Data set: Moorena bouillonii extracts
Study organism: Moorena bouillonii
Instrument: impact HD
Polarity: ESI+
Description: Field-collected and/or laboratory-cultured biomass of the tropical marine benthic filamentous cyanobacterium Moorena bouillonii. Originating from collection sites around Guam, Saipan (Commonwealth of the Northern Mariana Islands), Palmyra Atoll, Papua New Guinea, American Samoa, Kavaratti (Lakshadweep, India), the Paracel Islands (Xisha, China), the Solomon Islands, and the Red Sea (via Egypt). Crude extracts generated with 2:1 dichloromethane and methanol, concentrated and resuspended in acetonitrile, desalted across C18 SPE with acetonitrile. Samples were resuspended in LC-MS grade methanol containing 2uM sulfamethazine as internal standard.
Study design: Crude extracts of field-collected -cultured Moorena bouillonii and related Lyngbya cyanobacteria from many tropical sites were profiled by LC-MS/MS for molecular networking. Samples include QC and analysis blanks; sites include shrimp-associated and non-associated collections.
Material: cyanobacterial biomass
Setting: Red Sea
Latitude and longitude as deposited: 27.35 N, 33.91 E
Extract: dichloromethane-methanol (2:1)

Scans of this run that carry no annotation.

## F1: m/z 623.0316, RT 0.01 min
mz_values = np.array([125.9657, 269.9233, 289.9307, 290.9154, 331.9440, 333.9388, 351.9501, 353.9479, 373.9569, 393.9638, 395.9600, 413.9711, 415.9666, 455.9829, 457.9783, 475.9893, 477.9856, 478.9848, 540.0041, 541.0060, 558.0147, 623.0322])
intensity_values = np.array([4, 4, 7, 4, 12, 4, 8, 4, 4, 23, 5, 15, 13, 20, 7, 22, 37, 4, 96, 11, 31, 100])

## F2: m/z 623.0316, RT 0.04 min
mz_values = np.array([269.9236, 287.9354, 289.9313, 290.9156, 311.9368, 331.9440, 351.9507, 353.9463, 373.9555, 393.9637, 395.9592, 413.9716, 415.9665, 455.9828, 457.9784, 475.9892, 477.9855, 478.9810, 540.0038, 541.0067, 558.0144, 623.0316])
intensity_values = np.array([4, 4, 6, 4, 4, 13, 8, 4, 4, 24, 5, 14, 15, 22, 7, 22, 39, 5, 97, 11, 32, 100])

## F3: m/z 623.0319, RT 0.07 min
mz_values = np.array([269.9227, 287.9347, 289.9307, 291.9264, 329.9484, 331.9441, 351.9518, 353.9466, 373.9558, 393.9635, 413.9705, 415.9659, 455.9830, 457.9778, 475.9896, 477.9856, 540.0038, 541.0062, 558.0154, 623.0319])
intensity_values = np.array([4, 4, 5, 4, 4, 11, 8, 4, 4, 20, 12, 12, 17, 6, 20, 35, 88, 10, 29, 100])

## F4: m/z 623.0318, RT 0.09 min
mz_values = np.array([269.9242, 289.9306, 291.9256, 331.9436, 351.9512, 353.9463, 373.9575, 393.9640, 395.9602, 413.9709, 415.9665, 455.9829, 457.9792, 475.9899, 477.9858, 478.9841, 540.0045, 541.0065, 558.0147, 559.0166, 623.0314])
intensity_values = np.array([4, 6, 4, 11, 8, 6, 4, 21, 4, 13, 12, 19, 6, 21, 36, 4, 94, 10, 31, 4, 100])

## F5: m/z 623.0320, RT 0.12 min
mz_values = np.array([269.9236, 287.9352, 289.9306, 291.9253, 329.9489, 331.9438, 333.9385, 351.9512, 353.9461, 373.9566, 393.9633, 395.9588, 413.9708, 415.9661, 455.9831, 457.9786, 475.9901, 477.9854, 540.0038, 541.0072, 558.0156, 623.0319])
intensity_values = np.array([4, 4, 6, 4, 4, 11, 4, 7, 5, 4, 22, 4, 14, 13, 17, 6, 21, 35, 90, 9, 30, 100])

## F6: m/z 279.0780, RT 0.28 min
mz_values = np.array([65.0040, 92.0191, 93.0249, 95.0301, 107.0318, 108.0162, 109.0193, 110.0315, 122.0449, 123.0531, 124.0607, 125.0453, 125.0629, 155.9888, 156.9920, 186.0133, 187.0163, 204.0253, 205.0278, 213.0962, 214.0999, 279.0773])
intensity_values = np.array([2, 27, 3, 6, 3, 65, 4, 2, 10, 3, 100, 3, 6, 42, 3, 28, 2, 52, 3, 19, 3, 9])

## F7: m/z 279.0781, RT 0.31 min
mz_values = np.array([65.0042, 80.0174, 92.0191, 93.0243, 95.0305, 107.0323, 108.0161, 109.0202, 110.0311, 122.0446, 123.0512, 124.0606, 125.0456, 125.0642, 155.9885, 186.0135, 204.0252, 205.0277, 206.0216, 213.0964, 214.0989, 279.0773])
intensity_values = np.array([3, 2, 27, 3, 6, 3, 67, 3, 4, 8, 3, 100, 3, 6, 42, 25, 47, 4, 2, 18, 2, 8])

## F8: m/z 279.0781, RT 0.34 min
mz_values = np.array([92.0199, 93.0232, 95.0289, 108.0160, 122.0436, 124.0596, 155.9879, 186.0131, 187.0159, 204.0251, 205.0265, 213.0961, 217.0825, 279.0801])
intensity_values = np.array([17, 8, 7, 44, 18, 100, 40, 16, 5, 51, 6, 12, 6, 6])

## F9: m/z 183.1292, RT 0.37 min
mz_values = np.array([72.0471, 72.9051, 90.8725, 91.0237, 97.9386, 100.9001, 113.9368, 115.9527, 123.0527, 131.9495, 141.9331])
intensity_values = np.array([100, 10, 11, 7, 23, 8, 33, 5, 5, 10, 6])

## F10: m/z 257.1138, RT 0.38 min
mz_values = np.array([169.0660, 184.0522, 184.0915, 185.0508, 185.0881, 186.0953, 197.0629, 199.0690, 200.0755, 201.1210, 212.0892, 213.0485, 213.0861, 214.0925, 227.0640, 228.0726, 229.0780, 229.1164, 230.1205, 241.0824, 242.0887, 257.1138])
intensity_values = np.array([23, 23, 29, 20, 38, 57, 26, 35, 74, 48, 28, 44, 61, 57, 49, 44, 39, 100, 22, 86, 92, 24])

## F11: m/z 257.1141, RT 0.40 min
mz_values = np.array([169.0687, 172.0789, 184.0923, 185.0895, 186.0960, 197.0650, 198.0680, 199.0692, 200.0748, 201.0806, 201.1201, 212.0897, 213.0461, 213.0854, 214.0938, 227.0648, 228.0720, 229.0799, 229.1169, 241.0811, 242.0893, 257.1126])
intensity_values = np.array([32, 22, 36, 34, 41, 27, 20, 83, 75, 27, 54, 29, 35, 59, 50, 58, 40, 20, 100, 99, 96, 22])

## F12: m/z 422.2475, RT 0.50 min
mz_values = np.array([85.0566, 114.1002, 115.1040, 121.0381, 130.9746, 160.1107, 422.2465])
intensity_values = np.array([2, 100, 13, 2, 3, 6, 18])

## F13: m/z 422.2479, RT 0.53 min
mz_values = np.array([100.0829, 114.1002, 115.1040, 121.0374, 146.0942, 160.1106, 204.0303, 422.2457])
intensity_values = np.array([11, 100, 7, 3, 2, 3, 3, 12])

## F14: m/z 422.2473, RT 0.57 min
mz_values = np.array([85.0570, 100.0820, 114.1002, 115.1029, 146.0926, 160.1149, 331.2061, 422.2469])
intensity_values = np.array([6, 24, 100, 9, 8, 6, 7, 21])

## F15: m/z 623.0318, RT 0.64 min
mz_values = np.array([269.9234, 289.9313, 290.9155, 291.9254, 329.9483, 331.9434, 333.9395, 351.9510, 353.9457, 373.9554, 393.9635, 413.9715, 415.9666, 455.9818, 457.9777, 475.9899, 477.9850, 478.9826, 540.0040, 541.0055, 558.0153, 623.0314])
intensity_values = np.array([4, 6, 4, 4, 4, 12, 4, 8, 5, 4, 21, 14, 13, 18, 5, 21, 36, 4, 92, 10, 31, 100])

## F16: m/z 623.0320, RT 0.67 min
mz_values = np.array([287.9343, 289.9305, 290.9154, 331.9435, 351.9510, 353.9459, 373.9558, 393.9640, 395.9601, 413.9701, 415.9661, 455.9827, 457.9774, 475.9896, 477.9855, 478.9822, 540.0039, 541.0064, 558.0154, 623.0314])
intensity_values = np.array([4, 6, 4, 11, 8, 4, 4, 20, 4, 13, 14, 18, 5, 20, 37, 4, 91, 11, 29, 100])

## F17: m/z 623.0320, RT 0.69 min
mz_values = np.array([269.9232, 287.9341, 289.9317, 290.9168, 331.9431, 351.9512, 353.9469, 393.9639, 413.9708, 415.9665, 455.9831, 457.9789, 475.9901, 477.9856, 540.0042, 541.0066, 558.0152, 623.0319])
intensity_values = np.array([4, 4, 6, 4, 12, 9, 5, 20, 12, 12, 15, 6, 20, 35, 90, 10, 31, 100])

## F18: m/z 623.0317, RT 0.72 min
mz_values = np.array([269.9226, 289.9306, 290.9147, 291.9264, 329.9482, 331.9438, 351.9516, 353.9455, 373.9569, 393.9637, 395.9590, 413.9705, 415.9658, 455.9817, 457.9781, 475.9891, 477.9852, 478.9836, 540.0037, 541.0065, 558.0143, 623.0316])
intensity_values = np.array([4, 6, 4, 4, 4, 10, 7, 4, 4, 21, 4, 14, 11, 18, 5, 20, 33, 4, 87, 10, 28, 100])

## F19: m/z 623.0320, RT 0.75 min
mz_values = np.array([269.9236, 289.9302, 329.9474, 331.9434, 351.9516, 353.9463, 373.9561, 393.9638, 395.9595, 413.9704, 415.9661, 455.9829, 457.9784, 475.9898, 477.9853, 540.0046, 541.0071, 558.0151, 623.0320])
intensity_values = np.array([4, 8, 4, 12, 9, 5, 4, 23, 4, 14, 13, 20, 6, 22, 38, 92, 10, 30, 100])

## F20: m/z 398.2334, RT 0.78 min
mz_values = np.array([72.9037, 115.9324, 116.9419, 131.9505, 133.9455, 151.9553, 212.8998, 247.9149, 248.9643, 269.9268, 286.9592, 289.9334, 295.9631, 300.1020, 311.9355, 329.9470, 355.9424, 375.9516, 393.9679, 398.2345])
intensity_values = np.array([6, 51, 3, 6, 27, 6, 3, 11, 3, 3, 3, 5, 4, 8, 4, 4, 4, 5, 5, 100])

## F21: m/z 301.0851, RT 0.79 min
mz_values = np.array([133.0756, 160.0205, 217.0732, 218.0779, 230.0733, 242.0698, 245.0899, 246.0765, 255.0756, 256.0844, 258.0635, 272.0808, 273.0859, 274.0896, 301.0847])
intensity_values = np.array([5, 5, 12, 12, 8, 8, 30, 13, 7, 22, 12, 6, 20, 8, 100])

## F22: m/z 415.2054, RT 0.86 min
mz_values = np.array([91.0248, 107.0570, 117.0391, 119.0585, 120.0617, 130.9734, 133.0393, 135.0547, 148.9900, 256.9159, 320.8763])
intensity_values = np.array([3, 12, 4, 100, 8, 2, 4, 17, 3, 3, 3])

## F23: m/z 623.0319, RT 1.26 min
mz_values = np.array([287.9352, 289.9308, 290.9156, 291.9267, 329.9479, 331.9447, 351.9510, 353.9467, 373.9567, 393.9639, 413.9702, 415.9666, 455.9831, 457.9786, 475.9887, 477.9850, 478.9863, 540.0040, 541.0080, 558.0156, 559.0189, 623.0319])
intensity_values = np.array([4, 8, 5, 4, 5, 14, 10, 4, 5, 24, 16, 11, 19, 7, 23, 39, 5, 98, 12, 34, 4, 100])

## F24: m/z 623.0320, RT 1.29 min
mz_values = np.array([269.9231, 289.9306, 290.9151, 311.9360, 329.9485, 331.9435, 351.9517, 353.9467, 373.9558, 393.9634, 395.9585, 413.9697, 415.9656, 455.9826, 457.9786, 475.9896, 477.9850, 540.0035, 541.0065, 558.0159, 623.0317])
intensity_values = np.array([4, 6, 4, 4, 4, 12, 8, 5, 5, 20, 5, 13, 13, 19, 6, 21, 35, 92, 11, 29, 100])

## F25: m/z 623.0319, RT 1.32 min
mz_values = np.array([269.9234, 289.9309, 290.9156, 329.9476, 331.9433, 333.9398, 351.9502, 353.9466, 373.9568, 393.9640, 395.9588, 413.9700, 415.9668, 455.9834, 457.9788, 475.9894, 477.9853, 478.9817, 540.0042, 541.0073, 558.0153, 623.0316])
intensity_values = np.array([4, 6, 4, 3, 11, 4, 8, 4, 4, 21, 4, 13, 13, 17, 6, 18, 34, 4, 87, 9, 29, 100])

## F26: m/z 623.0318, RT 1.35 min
mz_values = np.array([269.9230, 289.9307, 290.9146, 291.9265, 329.9478, 331.9448, 351.9518, 353.9489, 373.9567, 393.9633, 395.9579, 413.9705, 415.9662, 455.9828, 457.9792, 475.9904, 477.9860, 540.0039, 541.0072, 558.0155, 623.0317])
intensity_values = np.array([5, 7, 5, 4, 4, 12, 8, 5, 4, 22, 4, 13, 13, 19, 5, 20, 36, 86, 11, 29, 100])

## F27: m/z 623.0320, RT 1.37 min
mz_values = np.array([269.9235, 287.9358, 289.9310, 290.9150, 329.9488, 331.9443, 351.9507, 353.9475, 373.9575, 393.9644, 395.9596, 413.9706, 415.9660, 455.9828, 457.9784, 475.9897, 477.9851, 540.0039, 541.0060, 558.0146, 623.0314])
intensity_values = np.array([5, 4, 6, 4, 4, 11, 8, 5, 4, 22, 5, 14, 14, 20, 6, 20, 36, 93, 9, 29, 100])

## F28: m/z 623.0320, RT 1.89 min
mz_values = np.array([269.9245, 287.9345, 289.9316, 290.9146, 291.9268, 329.9481, 331.9439, 333.9394, 351.9507, 353.9468, 393.9633, 413.9706, 415.9658, 455.9820, 457.9791, 475.9896, 477.9855, 478.9824, 540.0039, 541.0082, 558.0154, 623.0318])
intensity_values = np.array([4, 4, 6, 4, 4, 4, 12, 4, 8, 4, 23, 14, 13, 21, 6, 21, 39, 4, 93, 10, 30, 100])

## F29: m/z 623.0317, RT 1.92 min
mz_values = np.array([289.9307, 290.9161, 291.9259, 329.9475, 331.9439, 333.9398, 351.9506, 353.9473, 393.9635, 395.9602, 413.9704, 415.9665, 455.9824, 457.9783, 475.9888, 477.9852, 540.0040, 541.0075, 558.0156, 559.0171, 623.0322])
intensity_values = np.array([7, 4, 4, 4, 12, 4, 9, 4, 20, 4, 14, 13, 19, 6, 21, 37, 92, 12, 30, 4, 100])

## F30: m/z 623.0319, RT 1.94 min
mz_values = np.array([289.9312, 290.9148, 291.9261, 329.9467, 331.9440, 333.9394, 351.9516, 353.9466, 373.9554, 393.9628, 395.9601, 413.9704, 415.9667, 455.9828, 457.9781, 475.9893, 477.9854, 478.9846, 540.0037, 541.0070, 558.0156, 623.0317])
intensity_values = np.array([7, 4, 4, 4, 11, 4, 7, 4, 4, 20, 4, 13, 12, 17, 6, 20, 35, 4, 92, 10, 30, 100])
